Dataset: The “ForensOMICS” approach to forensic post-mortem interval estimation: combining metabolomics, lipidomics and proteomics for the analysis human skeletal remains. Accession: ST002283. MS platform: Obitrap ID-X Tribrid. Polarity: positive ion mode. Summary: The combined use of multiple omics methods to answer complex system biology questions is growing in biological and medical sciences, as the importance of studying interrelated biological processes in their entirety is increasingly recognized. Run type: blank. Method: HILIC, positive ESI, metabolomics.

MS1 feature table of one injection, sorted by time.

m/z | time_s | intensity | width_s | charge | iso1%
469.361 | 649 | 4.3e4 | 4 | - | -
523.669 | 649 | 3.9e4 | 5 | - | -
625.728 | 649 | 3.5e4 | 9 | - | -
841.522 | 649 | 3.2e4 | 4 | - | -
820.012 | 649 | 3.0e4 | 41 | - | -
622.440 | 649 | 2.8e4 | 53 | - | -
518.317 | 649 | 2.3e4 | 41 | - | -
373.263 | 651 | 2.3e4 | 16 | - | -
858.602 | 652 | 3.8e4 | 24 | - | -
592.390 | 652 | 2.7e4 | 8 | - | -
519.377 | 653 | 2.3e4 | 15 | - | -
470.368 | 654 | 2.8e4 | 73 | - | -
585.444 | 654 | 2.3e4 | 18 | - | -
636.779 | 654 | 3.3e4 | 7 | - | -
356.909 | 656 | 8.6e4 | 26 | - | -
554.059 | 657 | 3.4e4 | 14 | - | -
538.345 | 657 | 2.5e4 | 8 | - | -
470.812 | 658 | 2.4e4 | 25 | - | -
505.891 | 659 | 7.7e4 | 6 | - | -
592.419 | 659 | 6.5e4 | 4 | - | -
173.459 | 659 | 6.1e4 | 2 | - | -
583.745 | 659 | 3.5e4 | 2 | - | -
224.822 | 659 | 3.1e4 | 8 | 3 | 70
640.738 | 659 | 3.1e4 | 6 | - | -
800.560 | 659 | 2.6e4 | 11 | - | -
555.855 | 659 | 2.6e4 | 36 | - | -
841.522 | 660 | 2.9e4 | 18 | - | -
494.812 | 661 | 8.6e4 | 13 | - | -
471.796 | 661 | 5.4e4 | 22 | - | -
611.387 | 661 | 2.8e4 | 70 | - | -
567.361 | 661 | 5.4e4 | 7 | - | -
568.400 | 661 | 3.2e4 | 19 | - | -
553.020 | 661 | 2.6e4 | 28 | - | -
372.260 | 663 | 1.1e5 | 104 | - | -
593.088 | 663 | 2.9e4 | 12 | - | -
607.457 | 663 | 2.7e4 | 6 | - | -
739.535 | 663 | 2.5e4 | 13 | - | -
538.010 | 663 | 5.8e4 | 6 | - | -
696.011 | 663 | 3.6e4 | 6 | - | -
577.868 | 663 | 2.9e4 | 32 | - | -
636.779 | 663 | 2.5e4 | 18 | - | -
666.422 | 663 | 2.4e4 | 30 | - | -
539.718 | 663 | 2.4e4 | 5 | - | -
235.485 | 664 | 3.8e4 | 3 | - | -
220.150 | 665 | 1.5e5 | 7 | 3 | 48
180.803 | 665 | 2.5e4 | 5 | - | -
521.772 | 666 | 3.1e4 | 25 | - | -
229.482 | 667 | 7.2e4 | 6 | 3 | 38
583.075 | 668 | 2.6e4 | 36 | - | -
732.460 | 668 | 2.5e4 | 13 | - | -
924.138 | 670 | 2.4e4 | 7 | - | -
594.946 | 670 | 2.4e4 | 5 | - | -
474.291 | 670 | 2.4e4 | 85 | - | -
548.393 | 671 | 6.4e4 | 65 | - | -
303.883 | 671 | 5.6e4 | 12 | - | -
365.106 | 671 | 3.2e4 | 6 | - | -
483.376 | 671 | 6.1e4 | 17 | - | -
695.510 | 671 | 3.3e4 | 11 | - | -
656.530 | 671 | 2.6e4 | 17 | - | -
717.523 | 671 | 2.5e4 | 9 | - | -
143.959 | 671 | 2.5e4 | 32 | - | -
567.695 | 671 | 2.4e4 | 10 | - | -
506.392 | 674 | 2.8e4 | 36 | - | -
578.414 | 674 | 3.6e4 | 7 | - | -
254.517 | 675 | 2.7e4 | 8 | - | -
220.822 | 676 | 5.1e4 | 7 | 3 | 57
754.475 | 676 | 2.3e4 | 5 | - | -
234.826 | 677 | 2.5e4 | 9 | - | -
508.994 | 678 | 2.5e4 | 8 | - | -
230.154 | 679 | 3.5e4 | 6 | - | -
651.483 | 679 | 2.4e4 | 9 | - | -
203.085 | 679 | 2.3e4 | 31 | - | -
524.708 | 680 | 3.0e4 | 41 | - | -
173.459 | 680 | 6.6e4 | 3 | - | -
225.494 | 680 | 4.3e4 | 6 | 3 | 39
673.496 | 680 | 4.0e4 | 15 | - | -
215.490 | 680 | 3.8e4 | 10 | - | -
710.448 | 680 | 3.0e4 | 5 | - | -
215.825 | 681 | 2.8e4 | 8 | - | -
299.258 | 681 | 2.5e4 | 38 | - | -
393.210 | 681 | 2.3e4 | 41 | - | -
567.695 | 682 | 3.2e4 | 24 | - | -
582.371 | 682 | 2.7e4 | 22 | - | -
411.863 | 684 | 3.1e4 | 2 | - | -
625.728 | 684 | 3.1e4 | 9 | - | -
636.778 | 684 | 2.4e4 | 6 | - | -
596.712 | 684 | 3.3e4 | 25 | - | -
656.530 | 685 | 2.5e4 | 13 | - | -
524.708 | 685 | 2.6e4 | 7 | - | -
215.142 | 685 | 2.5e4 | 8 | - | -
597.750 | 685 | 2.4e4 | 14 | - | -
364.342 | 685 | 2.3e4 | 48 | - | -
278.893 | 687 | 3.0e4 | 38 | - | -
717.522 | 687 | 2.8e4 | 21 | - | -
105.954 | 688 | 2.4e4 | 49 | - | -
880.614 | 688 | 2.5e4 | 23 | - | -
508.994 | 688 | 2.4e4 | 18 | - | -
329.236 | 688 | 2.3e4 | 17 | - | -
179.035 | 690 | 3.0e4 | 9 | - | -
592.390 | 690 | 2.8e4 | 10 | - | -
636.445 | 690 | 2.8e4 | 12 | - | -
607.457 | 690 | 2.7e4 | 18 | - | -
555.353 | 690 | 3.6e4 | 4 | - | -
622.395 | 691 | 2.3e4 | 4 | - | -
169.170 | 691 | 6.3e4 | 9 | - | -
607.095 | 691 | 5.3e4 | 6 | - | -
865.596 | 691 | 2.9e4 | 15 | - | -
800.560 | 691 | 2.9e4 | 5 | - | -
474.290 | 691 | 2.9e4 | 6 | - | -
512.415 | 691 | 2.9e4 | 9 | - | -
784.489 | 691 | 2.7e4 | 30 | - | -
597.751 | 691 | 2.7e4 | 5 | - | -
680.440 | 691 | 2.3e4 | 4 | - | -
311.221 | 692 | 2.3e4 | 9 | - | -
343.875 | 693 | 3.2e4 | 26 | - | -
793.064 | 694 | 2.6e4 | 11 | - | -
607.763 | 694 | 2.6e4 | 8 | - | -
583.410 | 695 | 2.5e4 | 14 | - | -
401.262 | 696 | 4.1e4 | 7 | - | -
636.779 | 696 | 3.2e4 | 14 | - | -
538.345 | 696 | 2.4e4 | 27 | - | -
232.908 | 697 | 2.6e4 | 37 | - | -
629.470 | 697 | 2.5e4 | 22 | - | -
607.429 | 698 | 4.5e4 | 19 | - | -
464.299 | 698 | 3.8e4 | 14 | 3 | 65
539.383 | 698 | 3.5e4 | 27 | - | -
585.444 | 698 | 2.8e4 | 11 | - | -
616.959 | 698 | 2.7e4 | 30 | - | -
553.020 | 698 | 2.4e4 | 50 | - | -
240.180 | 698 | 9.0e4 | 41 | - | -
901.624 | 698 | 3.7e4 | 17 | - | -
568.400 | 698 | 3.3e4 | 15 | - | -
636.445 | 698 | 2.4e4 | 8 | - | -
416.286 | 699 | 9.3e4 | 38 | - | -
523.001 | 699 | 7.9e4 | 19 | - | -
537.676 | 699 | 6.5e4 | 23 | - | -
599.881 | 699 | 3.5e4 | 4 | - | -
445.288 | 699 | 3.4e4 | 8 | - | -
305.157 | 699 | 3.1e4 | 13 | - | -
817.643 | 699 | 2.8e4 | 14 | - | -
430.264 | 699 | 2.6e4 | 33 | - | -
173.462 | 699 | 2.5e4 | 6 | - | -
401.764 | 699 | 2.3e4 | 5 | - | -
568.734 | 700 | 2.9e4 | 24 | - | -
739.536 | 700 | 2.3e4 | 7 | - | -
563.068 | 701 | 6.0e4 | 13 | - | -
651.120 | 701 | 3.0e4 | 11 | 3 | 71
761.549 | 701 | 2.4e4 | 11 | - | -
533.718 | 702 | 5.9e4 | 9 | - | -
303.883 | 702 | 4.4e4 | 14 | - | -
423.275 | 702 | 3.7e4 | 19 | - | -
880.614 | 702 | 3.0e4 | 21 | - | -
625.728 | 702 | 3.0e4 | 30 | - | -
597.750 | 702 | 2.5e4 | 15 | - | -
554.059 | 703 | 2.4e4 | 14 | - | -
581.702 | 703 | 5.0e4 | 12 | - | -
524.373 | 703 | 3.8e4 | 10 | - | -
178.459 | 703 | 3.4e4 | 7 | - | -
411.863 | 704 | 2.4e4 | 62 | - | -
300.895 | 705 | 2.3e4 | 49 | - | -
577.867 | 706 | 3.0e4 | 20 | - | -
524.708 | 706 | 3.7e4 | 24 | - | -
202.228 | 708 | 7.3e4 | 8 | - | -
519.042 | 708 | 4.9e4 | 6 | - | -
644.408 | 709 | 2.9e4 | 5 | - | -
607.763 | 710 | 2.6e4 | 10 | - | -
563.736 | 711 | 3.3e4 | 23 | - | -
173.460 | 712 | 3.9e4 | 13 | - | -
598.085 | 712 | 3.1e4 | 4 | - | -
651.985 | 713 | 2.7e4 | 13 | - | -
471.795 | 713 | 4.8e4 | 3 | - | -
636.779 | 714 | 3.3e4 | 11 | - | -
486.867 | 716 | 2.8e4 | 9 | - | -
494.811 | 717 | 7.3e4 | 8 | - | -
143.997 | 717 | 1.4e5 | 62 | - | -
418.880 | 717 | 3.9e4 | 69 | - | -
660.985 | 718 | 4.7e4 | 4 | - | -
446.259 | 718 | 2.7e4 | 11 | - | -
700.556 | 718 | 2.4e4 | 30 | - | -
173.078 | 718 | 2.4e4 | 66 | - | -
577.867 | 718 | 2.3e4 | 7 | - | -
636.445 | 718 | 2.3e4 | 11 | - | -
880.615 | 719 | 2.4e4 | 5 | - | -
392.749 | 719 | 2.3e4 | 14 | - | -
656.530 | 720 | 2.4e4 | 4 | - | -
611.387 | 720 | 2.8e4 | 17 | - | -
717.522 | 721 | 2.6e4 | 10 | 2 | 58
468.389 | 722 | 2.4e4 | 105 | - | -
350.892 | 724 | 6.1e4 | 70 | - | -
152.947 | 726 | 4.9e4 | 90 | - | -
583.075 | 726 | 2.6e4 | 11 | - | -
663.453 | 726 | 2.4e4 | 27 | - | -
401.764 | 726 | 2.4e4 | 6 | - | -
328.196 | 726 | 2.3e4 | 14 | - | -
539.383 | 727 | 2.6e4 | 12 | - | -
568.400 | 728 | 3.6e4 | 7 | 3 | 85
549.061 | 728 | 3.5e4 | 10 | - | -
306.894 | 728 | 2.9e4 | 15 | - | -
710.448 | 729 | 2.4e4 | 5 | - | -
577.867 | 729 | 2.4e4 | 13 | - | -
471.795 | 730 | 3.3e4 | 11 | - | -
817.643 | 730 | 2.3e4 | 20 | - | -
372.223 | 732 | 2.3e4 | 3 | - | -
402.233 | 734 | 2.3e4 | 47 | - | -
255.944 | 735 | 2.3e4 | 37 | - | -
923.636 | 736 | 2.8e4 | 5 | 2 | 73
423.777 | 737 | 2.5e4 | 10 | - | -
494.319 | 737 | 2.5e4 | 8 | - | -
651.120 | 738 | 2.4e4 | 7 | - | -
519.376 | 738 | 3.3e4 | 17 | - | -
583.409 | 739 | 2.4e4 | 12 | - | -
126.055 | 739 | 1.9e5 | 14 | - | -
362.866 | 739 | 4.7e4 | 38 | - | -
479.309 | 740 | 3.1e4 | 22 | - | -
430.853 | 741 | 2.7e4 | 37 | - | -
626.062 | 741 | 2.5e4 | 8 | - | -
303.012 | 742 | 3.9e4 | 4 | - | -
539.383 | 742 | 2.7e4 | 7 | - | -
232.908 | 742 | 2.5e4 | 18 | - | -
483.878 | 743 | 3.5e4 | 12 | - | -
622.440 | 743 | 2.5e4 | 32 | - | -
536.403 | 744 | 2.6e4 | 18 | - | -
625.728 | 744 | 2.5e4 | 15 | - | -
294.878 | 744 | 5.2e4 | 27 | - | -
282.905 | 744 | 5.1e4 | 62 | - | -
717.522 | 744 | 2.7e4 | 9 | - | -
293.898 | 744 | 2.5e4 | 15 | - | -
300.895 | 744 | 2.3e4 | 18 | - | -
391.285 | 744 | 2.3e4 | 19 | - | -
139.015 | 745 | 2.4e4 | 216 | - | -
464.634 | 745 | 2.5e4 | 17 | - | -
611.387 | 745 | 2.4e4 | 17 | - | -
651.790 | 746 | 2.7e4 | 4 | - | -
287.861 | 747 | 4.5e4 | 19 | - | -
164.920 | 748 | 1.3e5 | 23 | - | -
140.996 | 748 | 3.9e4 | 15 | - | -
524.374 | 748 | 3.9e4 | 9 | - | -
162.967 | 748 | 2.5e4 | 9 | - | -
293.196 | 748 | 2.3e4 | 10 | - | -
226.891 | 748 | 6.2e4 | 22 | - | -
204.909 | 748 | 3.3e4 | 14 | - | -
355.848 | 748 | 3.3e4 | 12 | - | -
622.104 | 748 | 3.2e4 | 9 | - | -
470.332 | 748 | 2.9e4 | 24 | - | -
158.096 | 748 | 2.5e4 | 6 | - | -
368.822 | 749 | 2.4e4 | 11 | - | -
494.812 | 749 | 1.8e5 | 2 | - | -
471.795 | 749 | 1.2e5 | 4 | - | -
303.883 | 749 | 9.7e4 | 4 | - | -
143.959 | 749 | 5.1e4 | 7 | - | -
185.983 | 750 | 4.3e4 | 10 | - | -
797.998 | 751 | 3.2e4 | 7 | - | -
144.957 | 751 | 4.9e4 | 8 | - | -
222.919 | 751 | 3.7e4 | 15 | - | -
506.392 | 751 | 2.4e4 | 18 | - | -
417.819 | 751 | 2.3e4 | 23 | - | -
902.126 | 752 | 2.4e4 | 34 | - | -
626.062 | 752 | 2.3e4 | 10 | - | -
284.869 | 752 | 4.8e4 | 12 | - | -
398.802 | 752 | 3.0e4 | 5 | - | -
404.819 | 752 | 2.4e4 | 4 | - | -
376.821 | 753 | 5.7e4 | 4 | - | -
284.170 | 753 | 2.8e4 | 80 | - | -
405.913 | 753 | 2.4e4 | 3 | - | -
583.075 | 753 | 2.4e4 | 7 | - | -
296.863 | 753 | 2.3e4 | 8 | - | -
506.778 | 755 | 2.9e4 | 14 | - | -
177.948 | 756 | 2.6e4 | 22 | - | -
744.582 | 756 | 2.4e4 | 37 | - | -
381.874 | 757 | 1.1e5 | 6 | - | -
366.910 | 757 | 1.1e5 | 10 | - | -
367.971 | 757 | 6.4e4 | 7 | - | -
482.964 | 757 | 5.5e4 | 6 | - | -
363.015 | 757 | 5.4e4 | 5 | - | -
712.952 | 757 | 5.3e4 | 5 | - | -
386.830 | 757 | 4.8e4 | 12 | - | -
601.852 | 757 | 4.7e4 | 9 | - | -
827.945 | 757 | 4.4e4 | 5 | - | -
235.950 | 757 | 4.4e4 | 9 | - | -
602.913 | 757 | 4.3e4 | 7 | - | -
942.939 | 757 | 4.1e4 | 5 | - | -
230.995 | 757 | 4.1e4 | 5 | - | -
937.983 | 757 | 3.9e4 | 4 | - | -
137.983 | 757 | 3.7e4 | 11 | - | -
832.900 | 757 | 3.3e4 | 6 | - | -
711.890 | 757 | 3.1e4 | 5 | - | -
133.027 | 757 | 2.9e4 | 5 | - | -
944.935 | 757 | 2.8e4 | 2 | - | -
831.839 | 757 | 2.6e4 | 6 | - | -
236.985 | 757 | 2.6e4 | 16 | - | -
822.989 | 757 | 2.6e4 | 4 | - | -
218.974 | 757 | 1.1e5 | 23 | - | -
248.021 | 757 | 8.7e4 | 6 | - | -
252.977 | 757 | 7.9e4 | 8 | - | -
481.903 | 757 | 6.2e4 | 9 | - | -
597.958 | 757 | 6.2e4 | 5 | - | -
596.897 | 757 | 5.2e4 | 5 | - | -
269.926 | 757 | 5.0e4 | 15 | - | -
283.906 | 757 | 4.2e4 | 6 | - | -
478.009 | 757 | 4.2e4 | 4 | - | -
487.920 | 757 | 4.1e4 | 8 | - | -
947.894 | 757 | 4.1e4 | 6 | - | -
707.996 | 757 | 4.1e4 | 4 | - | -
496.868 | 757 | 4.1e4 | 5 | - | -
593.002 | 757 | 4.1e4 | 4 | - | -
403.856 | 757 | 4.0e4 | 7 | - | -
716.845 | 757 | 3.7e4 | 9 | - | -
236.947 | 757 | 3.4e4 | 7 | - | -
398.900 | 757 | 3.3e4 | 5 | - | -
350.944 | 757 | 2.9e4 | 5 | - | -
952.850 | 757 | 2.9e4 | 6 | - | -
292.942 | 758 | 5.9e4 | 16 | - | -
257.932 | 758 | 4.8e4 | 12 | - | -
501.823 | 758 | 4.5e4 | 6 | - | -
717.907 | 758 | 3.2e4 | 7 | - | -
372.927 | 758 | 4.1e4 | 11 | - | -
492.875 | 760 | 2.6e4 | 14 | - | -
195.958 | 760 | 5.8e4 | 23 | - | -
721.801 | 760 | 2.6e4 | 11 | - | -
523.669 | 760 | 2.4e4 | 10 | - | -
371.865 | 761 | 8.4e4 | 17 | - | -
491.814 | 761 | 4.4e4 | 17 | - | -
606.807 | 761 | 4.3e4 | 9 | - | -
377.881 | 761 | 3.3e4 | 15 | - | -
285.963 | 761 | 3.2e4 | 19 | - | -
741.466 | 761 | 2.3e4 | 69 | - | -
486.858 | 761 | 6.0e4 | 12 | - | -
240.906 | 761 | 3.0e4 | 15 | - | -
206.066 | 762 | 2.5e4 | 13 | - | -
616.959 | 762 | 2.3e4 | 46 | - | -
554.059 | 762 | 3.4e4 | 27 | - | -
611.387 | 762 | 2.4e4 | 17 | - | -
841.522 | 762 | 2.4e4 | 20 | - | -
519.845 | 763 | 2.5e4 | 11 | - | -
858.602 | 763 | 2.4e4 | 24 | - | -
262.887 | 764 | 1.7e5 | 15 | - | -
142.938 | 764 | 1.5e5 | 23 | - | -
376.820 | 764 | 6.0e4 | 15 | - | -
274.881 | 764 | 4.0e4 | 12 | - | -
399.896 | 764 | 3.3e4 | 12 | - | -
405.913 | 764 | 3.1e4 | 14 | - | -
611.762 | 764 | 2.3e4 | 13 | - | -
121.966 | 764 | 1.3e5 | 106 | - | -
382.837 | 764 | 7.9e4 | 11 | - | -
267.143 | 765 | 2.4e4 | 38 | - | -
184.985 | 765 | 2.0e5 | 2 | - | -
139.988 | 765 | 1.4e5 | 2 | - | -
143.959 | 765 | 1.0e5 | 2 | - | -
186.981 | 765 | 8.3e4 | 3 | - | -
140.995 | 765 | 7.9e4 | 3 | - | -
161.969 | 765 | 7.3e4 | 2 | - | -
568.400 | 765 | 2.4e4 | 29 | - | -
173.459 | 766 | 7.7e4 | 2 | - | -
843.582 | 766 | 2.4e4 | 44 | - | -
611.053 | 766 | 2.4e4 | 20 | - | -
297.897 | 767 | 6.1e4 | 16 | - | -
284.869 | 767 | 4.9e4 | 13 | - | -
496.769 | 767 | 3.9e4 | 12 | - | -
518.751 | 767 | 2.7e4 | 11 | - | -
398.802 | 767 | 4.1e4 | 11 | - | -
204.909 | 767 | 3.2e4 | 14 | - | -
164.920 | 768 | 9.0e4 | 14 | - | -
578.413 | 768 | 2.8e4 | 21 | - | -
563.736 | 768 | 2.7e4 | 8 | - | -
173.461 | 768 | 3.1e4 | 8 | - | -
480.425 | 768 | 2.5e4 | 33 | - | -
622.440 | 768 | 2.3e4 | 12 | - | -
296.863 | 769 | 3.0e4 | 12 | - | -
404.819 | 770 | 2.4e4 | 12 | - | -
784.489 | 771 | 2.4e4 | 119 | - | -
287.861 | 772 | 2.9e4 | 12 | - | -
524.373 | 772 | 2.8e4 | 15 | - | -
226.891 | 772 | 5.0e4 | 12 | - | -
519.376 | 772 | 3.3e4 | 6 | - | -
346.840 | 772 | 2.5e4 | 12 | - | -
467.301 | 774 | 2.4e4 | 18 | - | -
593.088 | 774 | 2.4e4 | 8 | - | -
858.601 | 775 | 2.6e4 | 6 | - | -
303.883 | 775 | 7.9e4 | 3 | - | -
494.811 | 775 | 7.2e4 | 5 | - | -
272.943 | 775 | 4.2e4 | 11 | - | -
146.030 | 776 | 5.7e4 | 9 | - | -
202.997 | 777 | 1.4e5 | 11 | - | -
241.999 | 777 | 6.5e4 | 7 | 1 | 28
266.927 | 777 | 4.2e4 | 15 | - | -
268.960 | 777 | 3.5e4 | 7 | - | -
313.910 | 777 | 3.5e4 | 13 | - | -
221.007 | 777 | 3.3e4 | 9 | - | -
223.988 | 777 | 3.0e4 | 9 | - | -
281.919 | 777 | 3.0e4 | 17 | - | -
583.075 | 777 | 2.7e4 | 8 | - | -
100.024 | 777 | 2.7e4 | 8 | - | -
316.977 | 777 | 2.6e4 | 5 | - | -
216.950 | 777 | 2.6e4 | 10 | - | -
179.981 | 777 | 2.5e4 | 8 | - | -
152.036 | 777 | 9.6e4 | 9 | - | -
129.020 | 777 | 8.4e4 | 9 | - | -
169.046 | 777 | 6.5e4 | 9 | - | -
239.966 | 777 | 5.9e4 | 8 | - | -
297.932 | 777 | 3.7e4 | 9 | - | -
